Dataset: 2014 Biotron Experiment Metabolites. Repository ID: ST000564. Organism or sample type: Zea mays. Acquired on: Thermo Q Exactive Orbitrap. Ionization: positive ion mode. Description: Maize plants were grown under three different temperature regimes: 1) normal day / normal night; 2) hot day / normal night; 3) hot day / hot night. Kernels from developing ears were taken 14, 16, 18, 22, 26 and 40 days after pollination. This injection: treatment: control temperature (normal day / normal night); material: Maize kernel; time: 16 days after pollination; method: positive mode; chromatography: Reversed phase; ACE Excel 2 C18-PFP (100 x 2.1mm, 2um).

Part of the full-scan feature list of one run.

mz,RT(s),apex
387.1402,456,8.0e4
441.0353,456,7.8e4
237.1230,456,7.4e4
756.2422,456,6.0e4
239.0891,456,5.9e4
506.0352,456,5.4e4
414.0785,456,4.2e5
254.5478,456,1.7e5
465.0613,456,1.1e5
349.0919,456,8.9e4
196.0954,456,7.4e4
778.1698,456,7.3e4
253.0486,456,7.1e4
83.0810,456,5.6e4
87.0447,456,5.1e4
455.1064,457,1.1e5
432.0881,457,9.3e4
450.0517,457,8.3e4
108.5370,457,8.2e4
229.1552,457,6.9e4
255.5450,457,5.1e4
217.0580,458,5.1e5
287.5359,458,1.4e5
190.0868,458,1.2e5
182.1156,458,6.9e4
234.5352,458,6.7e4
104.5324,458,6.4e4
416.0455,458,5.9e4
156.1023,458,5.9e4
476.0488,458,5.6e4
198.1110,458,5.3e4
102.0665,458,5.1e4
349.1846,459,4.6e5
344.2283,459,3.2e5
372.2586,459,1.9e5
267.0231,459,1.2e5
327.2011,459,1.1e5
218.0579,459,8.0e4
342.1056,459,6.1e4
177.0550,459,5.9e4
